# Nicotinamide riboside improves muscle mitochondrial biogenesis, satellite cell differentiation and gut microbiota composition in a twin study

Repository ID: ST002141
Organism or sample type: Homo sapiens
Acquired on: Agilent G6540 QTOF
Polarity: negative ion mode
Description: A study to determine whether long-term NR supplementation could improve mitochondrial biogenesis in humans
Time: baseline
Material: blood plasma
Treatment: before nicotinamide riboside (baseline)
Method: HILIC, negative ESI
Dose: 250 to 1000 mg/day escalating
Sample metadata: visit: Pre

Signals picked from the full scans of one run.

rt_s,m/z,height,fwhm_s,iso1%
381,424.991,8.4e2,17,-
381,562.998,8.2e2,7,-
382,651.001,8.0e2,11,-
383,362.990,8.2e2,10,-
384,300.994,1.2e3,19,-
384,1405.013,1.0e3,7,53
384,1382.027,9.8e2,4,121
384,463.000,9.6e2,23,-
384,710.996,9.1e2,13,-
384,711.988,1.0e3,8,-
384,392.997,8.3e2,5,-
384,252.992,8.3e2,28,-
384,300.005,8.3e2,4,-
385,291.083,1.1e3,5,-
385,306.997,9.0e2,21,-
385,1057.998,8.5e2,10,-
385,390.997,8.2e2,15,-
385,284.996,8.2e2,28,-
386,501.001,9.8e2,5,-
386,341.000,8.2e2,18,-
386,268.987,1.2e3,60,-
386,322.997,1.1e3,17,-
386,400.993,9.9e2,9,-
386,449.001,9.4e2,10,-
386,500.993,8.2e2,8,-
386,346.990,8.1e2,13,-
387,376.990,1.1e3,54,-
387,492.997,8.1e2,11,-
387,244.990,1.0e3,10,-
387,418.991,8.5e2,32,-
389,1033.989,1.1e3,97,-
389,292.988,9.1e2,23,-
389,280.986,8.2e2,13,-
389,464.998,9.7e2,7,-
389,589.002,9.5e2,23,-
389,226.996,9.1e2,5,-
390,434.994,9.5e2,20,-
390,414.997,9.0e2,18,-
390,617.000,8.1e2,11,-
390,314.992,1.0e3,26,-
390,540.993,8.0e2,5,-
391,358.995,1.1e3,46,-
391,426.985,8.7e2,9,-
391,254.987,8.0e2,9,-
392,681.002,9.8e2,17,-
392,520.996,8.9e2,45,-
392,470.996,8.2e2,15,-
392,550.996,8.1e2,19,-
392,294.984,1.1e3,10,-
392,408.991,1.1e3,15,-
392,502.997,9.8e2,5,-
392,368.992,9.4e2,24,-
393,472.997,9.1e2,24,-
393,338.988,8.6e2,6,-
393,582.991,8.0e2,6,-
393,715.011,7.9e2,4,-
394,450.992,1.0e3,32,-
394,452.993,9.9e2,9,-
394,488.997,8.9e2,31,-
394,466.998,8.2e2,11,-
394,346.996,7.9e2,9,-
394,294.987,8.8e2,6,-
394,392.984,8.3e2,8,-
395,350.991,1.1e3,38,-
395,394.986,8.8e2,4,-
395,494.991,8.5e2,15,-
395,438.995,8.0e2,27,-
396,485.000,8.6e2,25,-
396,434.996,8.4e2,12,-
397,540.995,8.0e2,18,-
397,422.997,1.1e3,15,-
397,501.001,9.0e2,8,-
397,386.993,8.6e2,13,-
397,334.989,7.9e2,5,-
398,488.988,9.6e2,13,-
398,504.999,9.0e2,45,-
398,312.991,8.5e2,7,-
398,456.993,1.0e3,23,-
398,256.986,8.7e2,40,-
398,514.996,8.5e2,23,-
398,415.001,8.3e2,10,-
399,633.003,8.8e2,20,-
400,226.993,8.5e2,26,-
401,537.000,1.1e3,28,-
401,600.991,8.9e2,13,-
401,467.000,8.5e2,5,-
401,322.994,8.3e2,14,-
401,533.005,8.2e2,9,-
401,424.988,8.3e2,8,-
402,446.997,1.0e3,7,-
402,430.989,9.8e2,9,-
402,734.991,9.5e2,13,-
402,614.998,9.1e2,7,-
402,334.994,8.8e2,28,-
402,637.003,8.0e2,31,-
403,622.998,9.6e2,32,-
403,314.990,9.3e2,20,-
403,465.000,8.7e2,13,-
403,406.996,8.6e2,23,-
403,336.992,1.1e3,6,-
403,713.010,8.6e2,5,-
404,476.996,9.7e2,28,-
405,761.002,8.1e2,33,-
405,416.999,7.9e2,13,-
405,638.994,7.9e2,5,-
406,244.987,1.2e3,27,-
406,314.994,8.7e2,5,-
406,567.002,8.9e2,11,-
406,356.992,8.8e2,8,-
406,306.999,8.1e2,6,-
406,440.999,7.9e2,9,-
407,580.999,9.1e2,5,-
408,344.991,9.8e2,5,-
408,384.995,9.1e2,7,-
408,538.998,8.8e2,13,-
408,600.999,8.7e2,39,-
408,515.003,8.0e2,4,-
408,482.995,9.4e2,38,-
408,682.996,8.8e2,11,-
408,344.997,8.5e2,10,-
408,651.001,8.3e2,36,-
409,472.998,1.0e3,9,-
409,699.002,8.9e2,17,-
409,486.999,8.2e2,9,-
409,336.996,9.5e2,2,-
409,656.990,8.0e2,6,-
410,402.995,8.6e2,23,-
410,542.995,8.1e2,7,-
411,338.995,9.4e2,20,-
411,452.997,8.8e2,29,-
411,394.992,8.0e2,10,-
411,426.993,7.9e2,20,-
411,526.996,7.9e2,22,-
411,438.998,9.3e2,41,-
411,506.994,8.5e2,16,-
412,176.997,9.0e2,7,-
412,547.004,8.5e2,4,-
412,424.993,8.4e2,6,-
412,550.993,9.0e2,6,-
412,408.994,8.6e2,3,-
413,356.997,1.1e3,20,-
413,434.997,8.6e2,10,-
413,498.997,8.1e2,15,-
413,587.001,8.0e2,14,-
414,350.991,1.0e3,12,-
414,341.002,9.2e2,10,-
414,741.006,8.7e2,10,-
414,528.998,8.3e2,6,-
414,494.993,9.3e2,9,-
414,368.996,8.4e2,7,-
415,296.999,8.8e2,4,-
416,300.994,1.1e3,23,-
416,603.006,9.1e2,8,-
416,535.000,8.8e2,19,-
416,584.998,8.7e2,33,-
416,540.996,8.4e2,21,-
416,416.993,7.9e2,5,-
416,358.996,1.0e3,26,-
416,360.991,8.5e2,21,-
416,633.002,7.9e2,13,-
417,418.993,9.4e2,26,-
417,382.999,9.3e2,6,-
417,484.998,9.2e2,10,-
417,417.000,8.6e2,10,-
417,619.001,8.6e2,86,-
418,307.000,8.9e2,9,-
418,598.999,8.7e2,105,-
418,522.998,8.6e2,25,-
419,259.000,8.9e2,38,-
419,536.992,8.5e2,4,-
419,483.004,8.4e2,4,-
419,437.002,8.4e2,9,-
419,398.996,9.1e2,22,-
419,292.988,8.6e2,7,-
420,400.996,9.5e2,20,-
420,294.984,9.0e2,10,-
420,450.998,8.7e2,8,-
421,466.996,9.4e2,60,-
421,403.000,8.1e2,4,-
422,516.993,9.5e2,4,-
422,482.998,8.8e2,9,-
422,408.990,8.0e2,9,-
422,552.992,8.0e2,23,-
422,579.004,8.9e2,8,-
422,356.993,8.9e2,7,-
422,354.992,8.7e2,11,-
422,424.994,8.1e2,9,-
423,218.988,8.5e2,10,-
423,546.997,8.1e2,7,-
423,518.994,8.4e2,10,-
425,582.998,8.2e2,19,-
425,529.002,7.9e2,17,-
425,563.001,7.9e2,21,-
425,338.995,1.2e3,5,-
425,549.000,9.9e2,29,-
425,580.997,9.7e2,7,-
425,444.995,8.2e2,23,-
426,404.999,1.0e3,7,-
426,432.997,8.2e2,6,-
427,450.994,9.3e2,32,-
427,426.988,8.2e2,5,-
427,408.995,1.1e3,19,-
427,368.992,1.0e3,37,-
427,572.999,8.7e2,31,-
428,532.996,9.9e2,45,-
428,346.994,8.3e2,21,-
428,296.997,8.3e2,22,-
428,406.992,8.1e2,7,-
428,468.991,9.3e2,26,-
428,623.001,8.7e2,32,-
428,421.001,8.1e2,8,-
429,294.985,9.4e2,27,-
429,612.999,8.4e2,4,-
430,248.962,8.7e2,12,-
430,350.996,9.9e2,13,-
430,230.988,8.4e2,46,-
430,442.996,8.1e2,10,-
430,396.996,8.0e2,12,-
430,692.998,7.9e2,30,-
430,334.988,7.9e2,7,-
431,341.000,8.6e2,27,-
431,436.992,1.0e3,12,-
432,456.994,1.0e3,14,-
432,470.996,9.5e2,39,-
432,390.998,9.1e2,13,-
432,386.990,8.2e2,10,-
432,298.999,8.1e2,6,-
432,256.985,7.9e2,13,-
433,488.994,9.7e2,18,-
433,280.988,9.3e2,10,-
433,547.005,8.5e2,6,-
433,734.997,7.9e2,32,-
433,741.006,8.6e2,11,-
433,499.003,8.2e2,9,-
433,877.013,8.0e2,19,-
434,396.991,9.2e2,3,-
434,607.002,8.0e2,18,-
435,416.998,8.8e2,9,-
435,484.995,8.8e2,8,-
435,680.998,8.1e2,4,-
435,298.995,8.0e2,15,-
436,540.997,8.8e2,17,-
436,675.003,8.5e2,21,-
436,539.000,8.0e2,7,-
436,318.987,1.1e3,8,-
436,379.001,1.0e3,6,-
436,396.998,8.7e2,3,-
436,545.003,8.3e2,12,-
437,304.992,9.3e2,10,-
437,342.990,8.3e2,9,-
437,366.990,8.0e2,10,-
438,500.998,9.0e2,10,-
438,422.996,8.9e2,13,-
438,372.994,8.9e2,7,-
438,218.989,9.8e2,21,-
438,336.989,7.9e2,26,-
439,346.998,8.5e2,13,-
439,465.001,8.3e2,10,-
440,682.996,7.9e2,10,-
441,382.996,1.0e3,29,-
441,428.993,7.9e2,7,-
441,473.000,9.7e2,7,-
441,480.998,8.7e2,20,-
441,500.991,8.2e2,4,-
442,324.992,1.2e3,20,-
442,430.996,8.0e2,14,-
442,602.993,8.0e2,9,-
443,440.997,1.2e3,15,28
443,380.999,9.8e2,9,-
443,418.995,9.7e2,6,-
443,558.992,7.9e2,15,-
444,482.990,8.8e2,10,-
444,376.991,1.1e3,46,-
444,438.996,9.0e2,6,-
444,516.998,8.5e2,31,-
444,701.004,8.3e2,18,-
444,488.997,8.2e2,5,-
445,502.999,8.8e2,30,-
445,669.003,8.2e2,37,-
445,376.987,1.0e3,13,-
445,394.993,8.8e2,6,-
445,406.995,8.5e2,13,-
446,356.994,1.1e3,11,-
446,268.986,1.1e3,17,-
446,490.998,1.0e3,8,-
447,454.997,9.7e2,28,-
447,515.001,8.4e2,16,-
447,538.997,8.1e2,7,-
447,434.994,9.5e2,20,-
449,366.987,9.4e2,11,-
449,244.987,8.6e2,29,-
449,452.996,9.7e2,30,-
450,388.994,8.4e2,13,-
450,504.994,9.3e2,12,-
450,500.992,8.0e2,8,-
452,346.996,8.0e2,8,-
453,160.842,1.2e3,7,-
454,699.000,8.5e2,13,-
454,434.998,8.2e2,12,-
455,162.839,1.1e3,5,-
456,749.003,8.5e2,26,-
456,490.994,8.1e2,10,-
456,306.995,8.1e2,6,-
456,506.989,7.9e2,7,-
456,378.994,8.5e2,10,-
457,436.991,9.0e2,10,-
458,318.985,8.8e2,21,-
458,466.993,9.2e2,4,-
458,456.995,8.9e2,20,-
458,228.992,8.4e2,9,-
458,415.001,8.3e2,8,-
458,408.991,8.2e2,7,-
458,402.998,8.1e2,8,-
459,368.990,1.1e3,28,-
459,384.995,1.0e3,12,-
459,484.991,9.4e2,9,-
459,388.992,9.3e2,12,-
459,422.999,9.2e2,17,-
459,585.003,8.5e2,11,-
460,554.995,9.1e2,10,-
460,510.991,8.8e2,13,-
460,406.994,1.1e3,21,-
460,472.997,9.8e2,36,-
460,294.988,8.4e2,4,-
460,344.994,7.9e2,6,-
461,390.999,1.0e3,14,-
461,259.001,7.9e2,9,-
461,476.987,8.9e2,3,-
461,382.996,8.5e2,21,-
461,482.997,8.5e2,15,-
462,396.997,8.7e2,11,-
462,761.003,8.4e2,7,-
463,670.993,8.3e2,7,-
463,436.994,9.3e2,11,-
464,226.994,8.4e2,23,-
464,522.997,8.2e2,39,-
464,470.995,9.1e2,9,-
464,506.996,7.9e2,7,-
466,386.990,1.0e3,14,-
467,704.999,8.7e2,18,-
467,594.995,7.9e2,20,-
467,294.983,1.1e3,15,-
467,302.988,9.6e2,6,-
467,378.997,8.2e2,15,-
468,324.993,8.8e2,12,-
468,414.999,8.7e2,32,-
468,336.991,8.6e2,4,-
468,562.997,8.2e2,32,-
468,463.003,8.1e2,12,-
469,332.996,9.3e2,15,-
469,586.998,8.8e2,17,-
470,470.995,8.6e2,9,-
471,686.996,8.5e2,15,-
471,490.993,8.1e2,9,-
472,418.994,8.6e2,24,-
472,424.993,8.2e2,24,-
472,440.997,1.1e3,33,-
473,500.997,1.0e3,14,-
474,614.994,8.7e2,6,-
474,599.002,8.5e2,28,-
474,716.991,8.1e2,6,-
475,438.996,8.7e2,34,-
475,394.983,8.6e2,4,-
475,482.993,8.8e2,18,-
476,384.991,8.1e2,9,-
477,390.999,8.3e2,12,-
477,593.000,8.0e2,19,-
477,530.999,8.8e2,46,-
477,454.999,8.7e2,23,-
477,480.993,8.2e2,25,-
478,683.004,8.8e2,9,-
478,565.002,8.6e2,2,-
478,622.991,8.3e2,9,-
478,518.990,7.9e2,4,-
478,356.995,1.0e3,26,-
478,341.002,9.2e2,10,-
479,680.997,9.1e2,10,-
479,314.989,9.0e2,5,-
479,396.991,8.9e2,5,-
480,542.991,8.2e2,13,-
480,505.000,8.0e2,34,-
480,338.997,7.9e2,12,-
481,408.994,8.5e2,58,-
481,420.996,8.4e2,8,-
481,602.999,8.0e2,28,-
482,368.996,9.6e2,8,-
482,741.002,8.0e2,11,-
482,746.999,7.9e2,18,-
482,350.991,1.2e3,48,-
482,496.999,8.2e2,10,-
483,432.996,8.9e2,41,-
483,587.001,8.7e2,13,-
483,600.998,8.1e2,20,-
484,400.993,9.0e2,13,-
484,516.994,8.4e2,25,-
485,264.991,1.2e3,6,-
485,526.998,8.5e2,8,-
486,538.831,1.1e3,4,-
488,132.868,8.6e2,7,-
488,314.991,1.2e3,39,-
